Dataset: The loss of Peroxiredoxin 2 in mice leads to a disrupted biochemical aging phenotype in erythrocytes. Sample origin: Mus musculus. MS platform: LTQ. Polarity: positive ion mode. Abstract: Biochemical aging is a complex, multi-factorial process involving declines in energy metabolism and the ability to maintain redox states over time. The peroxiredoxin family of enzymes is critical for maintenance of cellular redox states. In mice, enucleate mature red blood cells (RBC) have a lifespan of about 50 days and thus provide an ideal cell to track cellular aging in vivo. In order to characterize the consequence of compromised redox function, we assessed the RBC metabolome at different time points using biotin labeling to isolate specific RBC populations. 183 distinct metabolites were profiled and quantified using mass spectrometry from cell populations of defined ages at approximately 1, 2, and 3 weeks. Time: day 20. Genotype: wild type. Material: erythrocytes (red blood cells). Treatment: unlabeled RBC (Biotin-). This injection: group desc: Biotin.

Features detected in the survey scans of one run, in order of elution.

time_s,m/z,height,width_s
18,411.1,1.2e4,6
19,394.5,6.1e4,6
26,411.0,1.2e4,4
26,411.8,1.0e4,5
30,411.3,1.1e4,3
30,394.4,5.0e4,7
32,234.1,3.6e4,4
32,138.2,2.1e4,4
32,179.0,1.9e4,7
32,132.3,9.3e3,4
32,134.1,8.7e3,4
32,119.0,6.7e4,4
32,137.0,6.4e4,4
32,164.9,4.7e4,4
32,124.0,4.0e4,4
32,139.1,2.9e4,5
32,149.0,2.5e4,4
32,164.1,2.1e4,4
32,163.0,1.7e4,4
32,120.1,1.2e4,4
32,253.0,7.8e3,2
32,370.4,6.7e3,19
33,166.0,3.5e4,4
33,162.1,9.7e3,4
33,285.1,8.4e3,4
33,150.2,3.7e4,5
33,118.3,1.0e4,4
34,411.6,9.6e3,3
35,305.1,1.1e4,4
35,289.0,9.5e3,2
35,373.1,8.5e3,3
35,155.1,2.4e4,7
35,223.1,1.9e4,10
35,356.8,1.3e4,1
35,576.6,9.6e3,2
35,304.9,9.1e3,3
35,440.7,8.6e3,2
35,492.7,7.8e3,2
35,388.9,7.4e3,2
36,298.2,5.0e4,6
36,208.1,2.0e4,5
36,372.5,1.1e4,3
36,430.8,2.5e4,4
36,532.7,2.1e4,4
36,718.6,1.7e4,4
36,380.8,1.3e4,5
36,141.2,1.2e4,10
36,278.3,8.5e3,7
36,498.7,2.1e4,4
36,343.9,1.7e4,4
36,463.8,1.6e4,4
36,301.3,9.4e3,3
36,458.6,7.6e3,4
36,854.6,7.2e3,4
37,582.7,4.6e4,4
37,239.2,2.0e4,6
37,495.6,2.0e4,2
37,311.9,1.3e4,6
37,954.5,1.2e4,2
37,514.0,1.0e4,3
37,804.6,7.1e3,3
37,902.5,3.0e4,3
37,411.9,2.3e4,3
37,427.9,1.7e4,4
37,870.5,1.2e4,5
37,516.6,1.1e4,6
37,835.7,1.0e4,3
37,419.5,6.9e3,4
38,798.4,4.3e4,3
38,868.4,2.9e4,3
38,934.4,2.8e4,2
38,526.6,2.2e4,4
38,920.3,1.8e4,2
38,647.5,1.6e4,2
38,663.3,1.3e4,5
38,786.5,1.2e4,4
38,346.2,1.1e4,5
38,936.4,1.1e4,2
38,832.7,8.6e3,2
38,666.6,6.2e4,4
38,818.5,5.3e4,3
38,412.8,5.2e4,3
38,209.0,4.4e4,3
38,716.6,3.7e4,3
38,734.6,3.6e4,4
38,732.4,3.5e4,3
38,852.5,3.5e4,2
38,292.9,3.0e4,4
38,650.6,3.0e4,4
38,580.0,2.8e4,3
38,886.5,2.6e4,3
38,826.5,2.1e4,3
38,884.4,2.0e4,3
38,882.4,1.9e4,2
38,672.6,1.9e4,2
38,836.4,1.8e4,3
38,680.4,1.5e4,2
38,904.5,1.4e4,3
38,970.4,1.3e4,3
38,952.3,1.3e4,3
38,583.7,1.3e4,2
38,809.6,1.2e4,2
38,792.7,1.1e4,2
38,950.1,1.1e4,3
38,656.8,1.1e4,2
38,708.1,1.0e4,3
38,842.7,1.0e4,3
38,290.9,6.7e4,3
38,510.6,6.6e4,3
38,850.5,6.5e4,2
38,171.1,6.0e4,9
38,344.8,6.0e4,3
38,564.6,6.0e4,3
38,662.5,6.0e4,2
38,834.4,5.7e4,3
38,496.7,5.5e4,3
38,514.7,4.9e4,5
38,866.4,4.9e4,3
38,548.7,4.6e4,3
38,360.8,4.4e4,3
38,580.5,4.2e4,3
38,730.5,4.2e4,2
38,664.5,4.0e4,2
38,784.5,3.9e4,2
38,442.7,3.7e4,3
38,800.4,3.7e4,3
38,768.5,3.6e4,3
38,428.7,3.5e4,3
38,594.5,3.2e4,2
38,512.7,3.2e4,3
38,817.7,3.2e4,2
38,816.5,3.0e4,3
38,596.5,3.0e4,2
38,746.5,2.9e4,2
38,748.4,2.5e4,3
38,673.7,2.4e4,2
38,639.6,1.9e4,3
38,554.6,1.8e4,2
38,610.5,1.8e4,2
38,820.5,1.8e4,2
38,722.6,1.6e4,3
38,830.4,1.4e4,2
38,790.6,1.4e4,2
38,605.4,1.4e4,2
38,623.5,1.4e4,3
38,859.5,1.4e4,3
38,876.6,1.3e4,2
38,640.5,1.3e4,3
38,762.6,1.3e4,2
38,815.4,1.3e4,2
38,741.5,1.2e4,3
38,901.7,1.2e4,2
38,968.4,1.1e4,1
38,843.7,1.0e4,3
38,533.7,9.7e3,2
38,740.5,9.6e3,4
38,628.8,9.1e3,2
38,660.3,8.8e3,2
38,652.8,8.4e3,3
38,702.6,7.6e3,4
38,720.6,7.0e3,2
39,433.2,5.3e4,5
39,211.2,4.8e4,4
39,645.9,4.8e4,2
39,706.2,3.5e4,2
39,464.8,3.4e4,4
39,362.8,3.1e4,5
39,678.3,2.6e4,2
39,775.4,2.1e4,2
39,606.5,1.8e4,3
39,528.6,1.8e4,4
39,590.7,1.8e4,2
39,736.5,1.8e4,1
39,634.6,1.7e4,3
39,622.5,1.7e4,3
39,588.7,1.6e4,2
39,708.7,1.6e4,2
39,756.6,1.6e4,1
39,552.4,1.6e4,2
39,657.7,1.6e4,3
39,620.5,1.5e4,2
39,571.7,1.5e4,2
39,691.9,1.5e4,2
39,348.9,1.5e4,2
39,303.9,1.4e4,2
39,638.6,1.4e4,2
39,504.8,1.4e4,1
39,888.6,1.4e4,1
39,430.3,1.4e4,3
39,792.5,1.4e4,3
39,738.3,1.3e4,3
39,624.5,1.3e4,3
39,589.7,1.2e4,3
39,555.6,1.1e4,2
39,448.7,1.1e4,2
39,250.1,1.0e4,1
39,568.8,1.0e4,3
39,380.0,9.5e3,2
39,655.5,9.5e3,2
39,319.2,9.2e3,3
39,556.5,8.7e3,2
39,486.6,8.5e3,3
39,695.9,8.3e3,2
39,612.7,8.1e3,2
39,197.1,6.6e4,1
39,252.9,6.5e4,2
39,213.2,4.7e4,1
39,252.2,3.3e4,2
39,136.3,3.1e4,9
39,264.8,2.6e4,1
39,249.0,2.4e4,1
39,321.1,2.2e4,3
39,333.0,2.1e4,3
39,317.1,2.0e4,3
39,194.0,2.0e4,2
39,468.7,1.7e4,2
39,536.7,1.6e4,1
39,484.8,1.6e4,2
39,235.0,1.6e4,2
39,281.1,1.5e4,1
39,384.7,1.5e4,2
39,372.0,1.4e4,3
39,306.0,1.4e4,1
39,635.9,1.4e4,2
39,161.1,1.2e4,2
39,469.8,1.2e4,2
39,438.9,1.0e4,1
39,500.8,1.0e4,2
39,460.9,9.7e3,4
39,256.1,9.5e3,2
39,626.5,9.2e3,2
39,538.6,9.2e3,2
39,222.1,8.5e3,4
39,570.1,8.3e3,3
39,414.8,7.9e3,3
39,607.9,7.9e3,2
39,608.7,7.5e3,4
39,508.8,6.7e3,3
39,558.7,6.7e3,4
39,156.1,6.4e4,1
39,121.1,5.8e4,2
39,203.1,5.0e4,4
39,399.1,4.6e4,1
39,143.1,4.2e4,2
39,283.0,3.7e4,2
39,172.1,3.1e4,4
39,299.2,2.9e4,3
39,128.1,2.8e4,2
39,166.1,2.6e4,1
39,272.1,1.5e4,2
39,304.9,1.4e4,3
39,402.8,1.3e4,2
39,257.0,1.3e4,4
39,391.8,1.1e4,2
39,112.2,1.1e4,2
39,289.0,1.1e4,2
39,381.7,9.8e3,1
39,429.7,9.6e3,1
39,322.0,9.3e3,3
39,392.7,8.7e3,2
39,518.8,6.7e3,3
39,470.8,6.7e3,5
40,216.2,2.9e4,2
40,115.2,1.8e4,5
40,330.0,1.4e4,2
40,215.1,1.2e4,4
40,292.1,1.2e4,2
40,336.1,1.0e4,3
40,345.9,1.0e4,2
40,331.0,7.3e3,5
40,117.0,6.7e4,4
40,131.1,5.4e4,5
40,225.2,3.8e4,2
40,383.8,3.7e4,2
40,228.1,3.0e4,4
40,263.1,2.8e4,1
40,307.9,2.4e4,1
40,309.1,2.4e4,2
40,412.8,2.2e4,2
40,224.0,2.2e4,2
40,160.1,1.6e4,1
40,212.2,1.1e4,5
40,389.0,1.1e4,3
41,277.0,6.3e4,2
41,268.1,5.8e4,3
41,307.0,2.8e4,2
41,313.0,2.5e4,3
41,251.1,2.1e4,4
41,337.0,1.1e4,2
41,412.1,1.0e4,3
41,320.1,7.6e3,5
41,270.2,7.4e3,3
41,447.8,2.9e4,3
41,354.8,2.0e4,3
41,200.2,2.0e4,3
41,391.0,1.9e4,25
41,471.5,1.8e4,3
41,221.1,1.7e4,5
41,350.0,1.1e4,3
41,303.0,9.4e3,2
41,338.2,5.3e4,2
41,220.0,5.3e4,3
41,187.1,5.1e4,4
41,219.2,3.3e4,3
41,130.4,2.5e4,4
41,371.0,2.2e4,11
41,373.0,1.7e4,4
41,267.0,1.0e4,5
41,332.1,1.0e4,2
41,335.0,8.4e3,4
42,279.0,3.4e4,9
42,173.1,3.4e4,5
42,248.1,2.7e4,2
42,471.8,2.4e4,3
42,145.1,1.8e4,6
42,262.0,9.1e3,7
42,114.2,3.6e4,3
42,284.2,2.2e4,4
42,166.1,2.0e4,3
42,428.1,7.5e3,3
43,278.1,2.3e4,6
43,345.9,1.6e4,2
43,233.0,1.3e4,2
43,158.3,1.2e4,6
43,159.1,3.4e4,3
43,113.1,1.3e4,8
43,276.2,1.0e4,1
43,257.2,7.5e3,5
43,242.4,1.0e4,2
44,138.1,4.9e4,2
44,455.0,2.7e4,3
44,323.2,1.8e4,3
45,394.5,5.7e4,6
45,272.1,2.8e4,2
45,373.2,2.1e4,7
45,273.1,1.1e4,7
45,376.2,9.7e3,3
45,453.8,8.2e3,3
45,374.2,5.4e4,3
45,379.2,1.8e4,3
45,310.1,3.8e4,4
45,509.8,1.6e4,2
45,302.9,1.4e4,2
46,244.1,4.7e4,2
46,370.4,1.5e4,6
46,247.1,8.1e3,10
46,336.9,7.7e3,4
47,369.3,2.8e4,7
47,344.3,1.1e4,4
47,184.1,2.9e4,3
47,268.1,2.7e4,3
47,252.1,2.6e4,3
47,144.1,2.2e4,3
47,686.1,1.8e4,2
47,556.7,9.4e3,2
47,413.1,9.0e3,2
48,688.1,1.4e4,2
48,345.2,8.3e3,5
49,274.1,7.1e3,6
49,246.1,4.6e4,6
49,346.0,1.2e4,4
49,296.1,1.1e4,4
50,324.3,4.2e4,41
50,335.1,2.7e4,3
50,430.9,2.5e4,3
50,175.1,2.3e4,4
50,271.1,1.1e4,15
51,269.1,2.7e4,3
51,292.0,1.9e4,3
51,308.9,2.1e4,3
51,216.4,7.1e3,5
52,330.0,1.2e4,4
52,314.1,1.1e4,4
52,308.3,1.0e4,4
52,293.1,8.3e3,6
52,198.1,3.4e4,3
53,577.9,9.9e3,2
53,301.1,8.6e3,4
53,336.1,1.3e4,4
54,278.1,6.7e4,2
54,294.1,7.9e3,2
54,245.1,1.3e4,4
55,248.1,2.2e4,2
55,249.1,2.0e4,2
56,276.1,8.2e3,3
57,274.1,1.2e4,2
58,277.1,1.4e4,3
58,231.1,2.4e4,2
59,146.1,1.4e4,3
59,411.6,1.3e4,15
59,216.2,9.6e3,12
59,410.1,7.7e3,6
60,219.1,6.3e4,2
60,162.1,2.8e4,3
60,240.1,7.7e3,3
60,425.0,7.5e3,2
60,409.5,7.2e3,5
60,224.1,1.4e4,3
60,218.1,1.2e4,7
61,133.1,3.7e4,3
